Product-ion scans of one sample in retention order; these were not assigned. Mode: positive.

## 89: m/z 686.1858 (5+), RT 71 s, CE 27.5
picco 283.176 int. 100
picco 239.150 int. 81
picco 327.202 int. 74
picco 331.176 int. 62
picco 287.150 int. 59
picco 371.229 int. 56
picco 243.124 int. 54
picco 375.203 int. 51
picco 1332.748 int. 45
picco 415.255 int. 42
picco 459.283 int. 38
picco 419.229 int. 38
picco 463.255 int. 33
picco 1333.750 int. 25
picco 507.283 int. 22
picco 503.309 int. 17
picco 269.139 int. 14
picco 551.311 int. 12
picco 547.334 int. 12
picco 265.166 int. 12
picco 284.179 int. 11
picco 305.161 int. 10

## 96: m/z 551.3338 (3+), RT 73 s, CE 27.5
picco 133.087 int. 100
picco 177.113 int. 27
picco 137.060 int. 23
picco 131.070 int. 15
picco 807.430 int. 14
picco 807.935 int. 9
picco 155.070 int. 8
picco 269.140 int. 8
picco 808.417 int. 8
picco 175.096 int. 7
picco 646.970 int. 6
picco 327.201 int. 6
picco 119.049 int. 6
picco 456.770 int. 5
picco 239.148 int. 5
picco 117.091 int. 5
picco 313.163 int. 5
picco 181.087 int. 5
picco 225.115 int. 5
picco 228.177 int. 4
picco 157.086 int. 4
picco 225.233 int. 4

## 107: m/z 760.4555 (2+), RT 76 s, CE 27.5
picco 1481.803 int. 100
picco 1480.802 int. 77
picco 133.084 int. 52
picco 1482.805 int. 23
picco 1479.800 int. 16
picco 177.113 int. 15
picco 164.644 int. 7
picco 131.069 int. 5
picco 164.533 int. 5
picco 283.176 int. 4
picco 113.058 int. 4
picco 155.071 int. 4
picco 175.097 int. 4
picco 137.058 int. 3
picco 111.043 int. 3
picco 221.137 int. 3
picco 239.148 int. 3
picco 327.200 int. 3
picco 195.121 int. 3
picco 199.095 int. 2
picco 419.226 int. 2
picco 243.121 int. 2

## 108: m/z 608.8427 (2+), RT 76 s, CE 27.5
picco 89.060 int. 100
picco 133.087 int. 64
picco 87.044 int. 21
picco 177.113 int. 13
picco 1023.560 int. 10
picco 979.526 int. 7
picco 393.212 int. 7
picco 1067.585 int. 7
picco 437.238 int. 7
picco 481.266 int. 6
picco 409.187 int. 6
picco 1039.529 int. 6
picco 1084.556 int. 6
picco 95.050 int. 6
picco 111.045 int. 6
picco 995.506 int. 6
picco 525.292 int. 5
picco 453.213 int. 5
picco 134.090 int. 5
picco 935.506 int. 5
picco 305.160 int. 5
picco 91.950 int. 5

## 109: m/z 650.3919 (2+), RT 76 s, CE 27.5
picco 133.087 int. 100
picco 1261.675 int. 42
picco 1262.673 int. 36
picco 177.113 int. 26
picco 964.050 int. 13
picco 1260.676 int. 12
picco 91.952 int. 10
picco 95.049 int. 10
picco 134.090 int. 10
picco 131.071 int. 9
picco 111.045 int. 9
picco 964.527 int. 8
picco 239.150 int. 8
picco 965.036 int. 8
picco 155.071 int. 8
picco 137.061 int. 7
picco 283.177 int. 7
picco 1259.654 int. 7
picco 90.064 int. 7
picco 99.045 int. 7
picco 1263.652 int. 6
picco 113.060 int. 6

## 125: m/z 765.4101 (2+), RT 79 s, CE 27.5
picco 765.420 int. 100
picco 1507.851 int. 3
picco 1508.853 int. 1

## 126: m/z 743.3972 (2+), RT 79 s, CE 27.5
picco 743.407 int. 100
picco 1463.823 int. 3

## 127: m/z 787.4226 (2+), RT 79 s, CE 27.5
picco 787.433 int. 100
picco 1551.877 int. 3

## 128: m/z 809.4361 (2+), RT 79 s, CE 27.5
picco 809.447 int. 100
picco 1595.902 int. 2

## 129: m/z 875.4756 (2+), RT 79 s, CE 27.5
picco 875.487 int. 100
picco 1728.981 int. 4
picco 1727.986 int. 4

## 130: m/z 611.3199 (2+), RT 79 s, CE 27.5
picco 611.328 int. 100
picco 897.500 int. 8
picco 897.999 int. 6
picco 1199.666 int. 5
picco 89.060 int. 4
picco 133.086 int. 2
picco 87.044 int. 1
picco 1200.659 int. 1
picco 177.113 int. 1
picco 91.952 int. 1

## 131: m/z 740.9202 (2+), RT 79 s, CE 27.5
picco 133.086 int. 100
picco 1287.718 int. 45
picco 1243.694 int. 40
picco 481.265 int. 37
picco 1199.665 int. 35
picco 1331.743 int. 34
picco 437.238 int. 34
picco 525.289 int. 33
picco 393.211 int. 25
picco 569.317 int. 24
picco 305.159 int. 23
picco 349.185 int. 23
picco 177.113 int. 22
picco 1155.634 int. 17
picco 1111.611 int. 16
picco 613.344 int. 16
picco 261.132 int. 16
picco 917.498 int. 14
picco 1067.586 int. 12
picco 961.520 int. 12
picco 1005.550 int. 12
picco 131.071 int. 10

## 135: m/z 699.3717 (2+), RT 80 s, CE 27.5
picco 699.380 int. 100
picco 1375.775 int. 3
picco 133.086 int. 1
picco 1376.776 int. 1

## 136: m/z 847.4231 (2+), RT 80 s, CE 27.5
picco 1655.904 int. 100
picco 847.434 int. 64
picco 1656.891 int. 22
picco 183.988 int. 6
picco 809.943 int. 2
picco 810.450 int. 2

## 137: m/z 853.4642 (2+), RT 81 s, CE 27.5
picco 853.473 int. 100
picco 1684.954 int. 4
picco 1683.961 int. 3

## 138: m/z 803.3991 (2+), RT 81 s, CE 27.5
picco 1567.851 int. 100
picco 803.406 int. 44
picco 1568.850 int. 23
picco 174.205 int. 5
picco 765.918 int. 2
picco 765.422 int. 1
picco 766.417 int. 1
picco 174.316 int. 1
picco 773.410 int. 1
picco 774.411 int. 1

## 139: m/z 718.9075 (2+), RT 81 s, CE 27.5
picco 133.086 int. 100
picco 1199.667 int. 34
picco 1243.692 int. 33
picco 481.263 int. 29
picco 525.290 int. 27
picco 437.237 int. 26
picco 1155.637 int. 26
picco 393.210 int. 24
picco 1287.715 int. 23
picco 1111.615 int. 19
picco 349.185 int. 19
picco 569.316 int. 17
picco 177.113 int. 17
picco 305.158 int. 15
picco 261.132 int. 15
picco 1067.590 int. 12
picco 1059.082 int. 12
picco 111.045 int. 12
picco 613.343 int. 9
picco 1058.581 int. 9
picco 131.071 int. 9
picco 1260.667 int. 9

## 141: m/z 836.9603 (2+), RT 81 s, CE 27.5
picco 133.086 int. 100
picco 1479.802 int. 81
picco 1435.771 int. 80
picco 1235.682 int. 76
picco 1391.747 int. 73
picco 1235.188 int. 62
picco 1347.719 int. 62
picco 585.291 int. 59
picco 541.264 int. 55
picco 497.238 int. 44
picco 629.316 int. 43
picco 1523.816 int. 43
picco 836.960 int. 42
picco 453.212 int. 41
picco 409.185 int. 40
picco 1303.691 int. 40
picco 1236.173 int. 39
picco 1635.893 int. 27
picco 365.158 int. 26
picco 673.348 int. 26
picco 1259.666 int. 25
picco 1634.913 int. 23

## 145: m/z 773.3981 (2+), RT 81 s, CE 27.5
picco 1507.850 int. 100
picco 773.407 int. 50
picco 1508.854 int. 24
picco 167.539 int. 5
picco 743.913 int. 2
picco 744.412 int. 1
picco 167.650 int. 1

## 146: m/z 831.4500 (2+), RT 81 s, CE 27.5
picco 831.459 int. 100
picco 1639.932 int. 3

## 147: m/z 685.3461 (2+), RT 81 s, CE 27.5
picco 1331.746 int. 100
picco 685.354 int. 28
picco 1332.747 int. 20
picco 147.971 int. 7
picco 133.086 int. 5
picco 148.082 int. 1
picco 177.111 int. 1
picco 655.856 int. 1

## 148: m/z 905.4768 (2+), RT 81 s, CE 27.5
picco 905.487 int. 100
picco 1772.009 int. 92
picco 1773.010 int. 21
picco 196.890 int. 5
picco 875.993 int. 2
picco 876.490 int. 1
picco 197.001 int. 1
picco 875.490 int. 1

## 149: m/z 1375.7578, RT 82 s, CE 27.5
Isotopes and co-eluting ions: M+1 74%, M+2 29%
picco 1375.771 int. 100
picco 152.865 int. 6
picco 152.851 int. 1

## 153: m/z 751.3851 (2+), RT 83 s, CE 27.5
picco 1463.825 int. 100
picco 751.394 int. 48
picco 1464.824 int. 25
picco 162.647 int. 7
picco 133.085 int. 5
picco 162.759 int. 2
picco 177.111 int. 1
picco 722.399 int. 1

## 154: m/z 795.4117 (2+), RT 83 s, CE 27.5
picco 1551.878 int. 100
picco 795.420 int. 61
picco 1552.878 int. 26
picco 172.431 int. 5
picco 133.084 int. 2
picco 172.542 int. 1
picco 765.420 int. 1

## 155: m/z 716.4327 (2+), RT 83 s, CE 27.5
picco 133.087 int. 100
picco 177.113 int. 29
picco 1393.753 int. 14
picco 1392.752 int. 11
picco 155.071 int. 10
picco 131.071 int. 8
picco 111.044 int. 8
picco 239.150 int. 8
picco 113.060 int. 7
picco 283.177 int. 7
picco 137.060 int. 6
picco 195.123 int. 6
picco 175.097 int. 6
picco 221.139 int. 5
picco 199.097 int. 5
picco 243.124 int. 4
picco 375.202 int. 4
picco 327.201 int. 4
picco 419.229 int. 4
picco 331.176 int. 3
picco 287.150 int. 3
picco 99.045 int. 3

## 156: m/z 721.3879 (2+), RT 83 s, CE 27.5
picco 721.394 int. 100
picco 1419.799 int. 3
picco 133.087 int. 2
picco 1420.792 int. 1

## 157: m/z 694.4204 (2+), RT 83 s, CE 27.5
picco 133.087 int. 100
picco 177.113 int. 26
picco 1349.720 int. 11
picco 1348.725 int. 10
picco 111.045 int. 9
picco 155.071 int. 8
picco 239.149 int. 7
picco 131.071 int. 7
picco 137.060 int. 6
picco 283.177 int. 6
picco 113.060 int. 6
picco 287.150 int. 6
picco 327.204 int. 6
picco 195.123 int. 5
picco 175.097 int. 5
picco 199.098 int. 5
picco 99.044 int. 4
picco 221.139 int. 4
picco 331.177 int. 4
picco 1350.703 int. 4
picco 243.124 int. 4
picco 375.205 int. 3

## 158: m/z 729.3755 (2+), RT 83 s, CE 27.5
picco 1419.798 int. 100
picco 729.381 int. 41
picco 1420.796 int. 24
picco 133.086 int. 8
picco 157.755 int. 7
picco 177.113 int. 2
picco 157.867 int. 2
picco 700.381 int. 1

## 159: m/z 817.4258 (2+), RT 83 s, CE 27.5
picco 1595.903 int. 100
picco 817.435 int. 72
picco 1596.897 int. 24
picco 177.324 int. 5
picco 788.439 int. 1
picco 787.933 int. 1
picco 133.085 int. 1
picco 177.435 int. 1

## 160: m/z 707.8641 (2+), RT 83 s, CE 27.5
picco 1376.774 int. 100
picco 1375.773 int. 75
picco 133.086 int. 71
picco 707.869 int. 33
picco 177.113 int. 17
picco 1377.770 int. 13
picco 111.045 int. 7
picco 152.975 int. 6
picco 155.071 int. 6
picco 131.071 int. 5
picco 239.150 int. 5
picco 137.060 int. 5
picco 152.864 int. 5
picco 283.176 int. 4
picco 113.060 int. 4
picco 175.097 int. 4
picco 199.097 int. 3
picco 195.124 int. 3
picco 99.043 int. 3
picco 331.177 int. 3
picco 287.148 int. 3
picco 243.122 int. 3

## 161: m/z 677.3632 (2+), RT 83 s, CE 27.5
picco 677.367 int. 100
picco 133.087 int. 6
picco 1331.747 int. 4
picco 177.113 int. 1
picco 1332.761 int. 1
picco 155.071 int. 1
picco 111.045 int. 1

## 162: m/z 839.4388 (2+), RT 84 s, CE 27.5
picco 1639.932 int. 100
picco 839.447 int. 70
picco 1640.919 int. 23
picco 182.215 int. 5
picco 1640.396 int. 1
picco 809.953 int. 1
picco 182.326 int. 1

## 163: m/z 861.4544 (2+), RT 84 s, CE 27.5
picco 1684.958 int. 100
picco 1683.961 int. 55
picco 861.461 int. 40
picco 1685.937 int. 12
picco 187.218 int. 5
picco 133.084 int. 3
picco 187.106 int. 3
picco 177.111 int. 1

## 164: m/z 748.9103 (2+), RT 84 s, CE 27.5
picco 133.087 int. 100
picco 1259.663 int. 53
picco 1303.693 int. 45
picco 1215.639 int. 41
picco 497.238 int. 37
picco 1347.719 int. 36
picco 541.263 int. 35
picco 409.185 int. 31
picco 1171.611 int. 30
picco 585.291 int. 29
picco 453.211 int. 25
picco 365.158 int. 25
picco 177.113 int. 21
picco 321.133 int. 21
picco 1127.577 int. 16
picco 277.105 int. 15
picco 629.316 int. 14
picco 933.482 int. 13
picco 977.505 int. 12
picco 1021.521 int. 12
picco 1304.671 int. 10
picco 889.433 int. 9

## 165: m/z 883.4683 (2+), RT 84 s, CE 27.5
picco 1727.983 int. 100
picco 883.473 int. 88
picco 1728.981 int. 31
picco 191.998 int. 5
picco 192.111 int. 2
picco 853.973 int. 2
picco 1727.013 int. 1
picco 854.473 int. 1

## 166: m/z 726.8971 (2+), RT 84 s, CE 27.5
picco 133.087 int. 100
picco 1259.660 int. 44
picco 1215.639 int. 42
picco 1171.615 int. 37
picco 497.239 int. 32
picco 541.265 int. 30
picco 453.212 int. 30
picco 1303.693 int. 29
picco 1127.586 int. 25
picco 409.186 int. 24
picco 321.132 int. 21
picco 365.159 int. 19
picco 585.291 int. 19
picco 177.113 int. 18
picco 1083.563 int. 15
picco 277.106 int. 14
picco 889.438 int. 12
picco 629.317 int. 11
picco 111.045 int. 11
picco 933.457 int. 10
picco 845.412 int. 10
picco 1216.628 int. 10

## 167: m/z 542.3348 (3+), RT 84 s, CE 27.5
picco 133.086 int. 100
picco 1075.602 int. 69
picco 958.471 int. 68
picco 506.739 int. 59
picco 465.904 int. 55
picco 377.002 int. 54
picco 162.755 int. 37
picco 166.643 int. 36
picco 127.361 int. 34

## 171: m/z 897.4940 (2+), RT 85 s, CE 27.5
picco 897.500 int. 100
picco 1772.031 int. 2
picco 133.086 int. 1
picco 594.974 int. 1

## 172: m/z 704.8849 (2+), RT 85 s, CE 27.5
picco 133.087 int. 100
picco 1215.635 int. 44
picco 1171.604 int. 40
picco 1127.585 int. 39
picco 497.238 int. 38
picco 1259.668 int. 32
picco 453.212 int. 29
picco 541.266 int. 26
picco 585.285 int. 23
picco 177.113 int. 23
picco 1083.556 int. 22
picco 321.132 int. 18
picco 801.382 int. 17
picco 409.184 int. 17
picco 365.158 int. 15
picco 277.106 int. 15
picco 111.045 int. 13
picco 933.459 int. 12
picco 1039.515 int. 12
picco 889.439 int. 11
picco 629.316 int. 9
picco 155.071 int. 9

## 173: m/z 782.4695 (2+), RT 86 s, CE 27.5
picco 133.086 int. 100
picco 1525.826 int. 36
picco 177.113 int. 31
picco 1524.830 int. 28
picco 131.071 int. 10
picco 283.176 int. 10
picco 155.071 int. 9
picco 239.150 int. 9
picco 327.203 int. 8
picco 1526.839 int. 7
picco 371.228 int. 7
picco 1523.829 int. 7
picco 113.060 int. 7
picco 137.060 int. 6
picco 111.044 int. 6
picco 199.097 int. 6
picco 419.230 int. 6
picco 175.097 int. 5
picco 221.139 int. 5
picco 243.124 int. 5
picco 287.151 int. 5
picco 195.123 int. 4

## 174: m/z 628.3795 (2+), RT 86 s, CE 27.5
picco 89.060 int. 100
picco 133.086 int. 73
picco 87.044 int. 28
picco 177.113 int. 23
picco 155.071 int. 9
picco 1217.628 int. 8
picco 91.950 int. 8
picco 95.050 int. 7
picco 1216.621 int. 7
picco 560.265 int. 7
picco 239.151 int. 6
picco 111.045 int. 5
picco 130.087 int. 5
picco 99.044 int. 5
picco 195.124 int. 5
picco 131.071 int. 5
picco 137.060 int. 5
picco 243.124 int. 5
picco 113.060 int. 5
picco 283.177 int. 5
picco 287.150 int. 4
picco 199.098 int. 4

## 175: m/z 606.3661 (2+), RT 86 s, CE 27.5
picco 89.060 int. 100
picco 133.086 int. 69
picco 87.045 int. 20
picco 91.951 int. 19
picco 177.113 int. 18
picco 155.071 int. 9
picco 907.461 int. 8
picco 279.059 int. 8
picco 113.060 int. 7
picco 134.511 int. 7
picco 1201.965 int. 7
picco 202.761 int. 7
picco 1068.649 int. 7
picco 239.149 int. 7
picco 689.455 int. 7
picco 417.455 int. 7
picco 548.364 int. 7
picco 154.395 int. 6
picco 111.045 int. 6
picco 900.561 int. 6
picco 95.050 int. 6
picco 820.901 int. 6

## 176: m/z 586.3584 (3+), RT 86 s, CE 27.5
picco 133.087 int. 100
picco 995.513 int. 46
picco 1528.883 int. 32
picco 177.113 int. 30
picco 1039.532 int. 29
picco 698.977 int. 25
picco 722.136 int. 25
picco 221.139 int. 24
picco 650.772 int. 24
picco 545.740 int. 23
picco 294.019 int. 20
picco 308.744 int. 19
picco 190.004 int. 17
picco 170.730 int. 16
picco 157.242 int. 15
picco 145.087 int. 15
picco 147.412 int. 14
picco 121.370 int. 12

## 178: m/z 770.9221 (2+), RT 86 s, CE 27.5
picco 133.087 int. 100
picco 1303.695 int. 39
picco 1259.668 int. 38
picco 1347.721 int. 37
picco 1391.733 int. 30
picco 453.210 int. 27
picco 541.263 int. 26
picco 585.291 int. 25
picco 497.238 int. 25
picco 1215.632 int. 23
picco 177.113 int. 22
picco 365.158 int. 21
picco 409.184 int. 20
picco 629.317 int. 18
picco 1171.600 int. 16
picco 321.132 int. 16
picco 1127.573 int. 13
picco 673.339 int. 10
picco 131.071 int. 10
picco 111.045 int. 10
picco 1021.510 int. 9
picco 889.438 int. 8

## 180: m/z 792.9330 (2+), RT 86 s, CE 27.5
picco 133.086 int. 100
picco 1391.750 int. 62
picco 1303.693 int. 58
picco 1347.708 int. 54
picco 1435.779 int. 46
picco 541.266 int. 46
picco 1259.669 int. 43
picco 585.289 int. 42
picco 497.238 int. 36
picco 1215.650 int. 33
picco 409.186 int. 30
picco 365.159 int. 28
picco 321.133 int. 25
picco 977.491 int. 25
picco 453.213 int. 24
picco 1171.605 int. 21
picco 629.319 int. 19
picco 177.113 int. 18
picco 673.347 int. 16
picco 1392.725 int. 15
picco 1197.633 int. 15
picco 1547.855 int. 14

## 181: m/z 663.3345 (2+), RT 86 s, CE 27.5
picco 1287.719 int. 100
picco 133.086 int. 46
picco 1288.716 int. 23
picco 663.342 int. 21
picco 177.112 int. 13
picco 143.081 int. 6
picco 111.045 int. 5
picco 131.071 int. 5
picco 91.953 int. 4
picco 95.050 int. 4
picco 155.070 int. 4
picco 495.266 int. 3
picco 243.123 int. 3
picco 551.325 int. 3
picco 113.060 int. 3
picco 1107.779 int. 3
picco 99.045 int. 3
picco 239.151 int. 2
picco 280.771 int. 2
picco 287.150 int. 2
picco 151.098 int. 2
picco 195.124 int. 2

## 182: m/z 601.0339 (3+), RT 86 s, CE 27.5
picco 133.087 int. 100
picco 396.991 int. 37
picco 177.113 int. 34
picco 1752.428 int. 28
picco 299.137 int. 25
picco 1291.945 int. 25
picco 722.896 int. 25
picco 221.140 int. 24
picco 243.505 int. 20
picco 174.837 int. 16
picco 151.378 int. 15
picco 170.057 int. 15
picco 168.049 int. 14
picco 144.000 int. 13
picco 141.327 int. 13
picco 132.541 int. 12
picco 135.800 int. 11

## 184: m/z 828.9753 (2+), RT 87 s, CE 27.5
picco 133.086 int. 100
picco 569.319 int. 43
picco 1331.753 int. 32
picco 177.113 int. 30
picco 525.290 int. 26
picco 393.212 int. 25
picco 1287.724 int. 24
picco 437.241 int. 23
picco 1507.838 int. 21
picco 1375.788 int. 21
picco 613.344 int. 20
picco 946.370 int. 17
picco 349.184 int. 17
picco 1583.470 int. 16
picco 938.295 int. 15
picco 155.070 int. 10
picco 131.070 int. 9
picco 175.097 int. 9
picco 232.571 int. 8
picco 132.889 int. 7

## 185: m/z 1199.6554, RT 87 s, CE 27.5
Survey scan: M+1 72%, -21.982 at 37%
picco 1199.665 int. 100
picco 91.954 int. 11
picco 91.948 int. 5
picco 962.192 int. 4
picco 140.173 int. 3
picco 909.748 int. 3
picco 655.988 int. 3
picco 558.799 int. 3
picco 243.840 int. 3
picco 287.993 int. 3
picco 232.760 int. 3
picco 84.955 int. 3

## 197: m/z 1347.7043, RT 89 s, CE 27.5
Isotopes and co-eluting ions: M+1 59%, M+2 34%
picco 1347.719 int. 100
picco 933.563 int. 8
picco 945.886 int. 7
picco 920.706 int. 7
picco 320.389 int. 7
picco 312.923 int. 7

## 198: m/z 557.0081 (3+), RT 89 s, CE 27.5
picco 655.429 int. 100
picco 647.575 int. 93
picco 342.213 int. 92
picco 511.650 int. 84
picco 136.308 int. 66
picco 143.830 int. 60
picco 138.337 int. 50

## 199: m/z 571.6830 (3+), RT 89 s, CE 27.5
picco 552.441 int. 100
picco 295.854 int. 89
picco 176.267 int. 66
picco 159.787 int. 63
picco 131.119 int. 54

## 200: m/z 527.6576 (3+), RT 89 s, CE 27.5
picco 481.824 int. 100
picco 725.869 int. 100
picco 653.835 int. 99
picco 208.941 int. 76
picco 217.963 int. 70
picco 205.264 int. 70
picco 217.700 int. 69
picco 198.147 int. 67
picco 213.644 int. 66
picco 161.262 int. 62
picco 144.703 int. 62
picco 158.779 int. 62
picco 115.105 int. 52
picco 113.626 int. 48
picco 111.362 int. 47

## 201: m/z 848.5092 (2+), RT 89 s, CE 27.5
picco 133.087 int. 100
picco 1657.914 int. 54
picco 1656.915 int. 48
picco 177.113 int. 37
picco 131.071 int. 12
picco 1692.726 int. 11
picco 1655.887 int. 11
picco 283.177 int. 10
picco 371.233 int. 10
picco 371.773 int. 9
picco 327.202 int. 9
picco 155.071 int. 8
picco 449.489 int. 8
picco 175.097 int. 7
picco 117.092 int. 7
picco 185.394 int. 5
picco 141.308 int. 5

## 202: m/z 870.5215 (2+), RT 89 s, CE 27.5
picco 133.086 int. 100
picco 177.112 int. 22
picco 1701.928 int. 18
picco 1702.913 int. 14
picco 1439.373 int. 13
picco 566.095 int. 10
picco 518.481 int. 9
picco 281.208 int. 8
picco 294.719 int. 8
picco 327.202 int. 8
picco 323.265 int. 8
picco 331.123 int. 8
picco 155.071 int. 7
picco 206.883 int. 7
picco 131.070 int. 6
picco 178.023 int. 6
picco 164.749 int. 5
picco 126.734 int. 4

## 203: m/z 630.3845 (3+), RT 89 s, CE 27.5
picco 133.086 int. 100
picco 1083.559 int. 44
picco 177.113 int. 32
picco 1824.040 int. 30
picco 542.320 int. 26
picco 333.904 int. 26
picco 301.013 int. 23
picco 145.444 int. 20
picco 230.679 int. 19
picco 213.074 int. 17
picco 158.160 int. 15

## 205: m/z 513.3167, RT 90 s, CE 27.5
picco 184.074 int. 100
picco 91.953 int. 88
picco 104.108 int. 58
picco 477.188 int. 50
picco 57.018 int. 26
picco 185.078 int. 25
picco 105.111 int. 14
picco 58.040 int. 11
picco 67.061 int. 11

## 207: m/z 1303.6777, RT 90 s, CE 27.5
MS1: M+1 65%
picco 91.950 int. 100
picco 969.032 int. 34
picco 628.270 int. 33
picco 535.764 int. 33

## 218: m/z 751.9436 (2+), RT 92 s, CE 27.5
picco 133.086 int. 100
picco 209.118 int. 26
picco 177.113 int. 24
picco 1465.811 int. 13
picco 1464.803 int. 12
picco 131.071 int. 10
picco 155.071 int. 9
picco 135.081 int. 8
picco 283.177 int. 7
picco 117.091 int. 7
picco 111.045 int. 6
picco 828.382 int. 6
picco 113.060 int. 6
picco 134.090 int. 6
picco 162.621 int. 6
picco 250.123 int. 5
picco 107.743 int. 5
picco 195.122 int. 5

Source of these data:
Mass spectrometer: Thermo Q Exactive Orbitrap
Run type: pooled QC
Sample: material: Blood (plasma); chromatography: Reversed phase; Thermo Acclaim C30 (150 x 2.1mm,3um)
Dataset: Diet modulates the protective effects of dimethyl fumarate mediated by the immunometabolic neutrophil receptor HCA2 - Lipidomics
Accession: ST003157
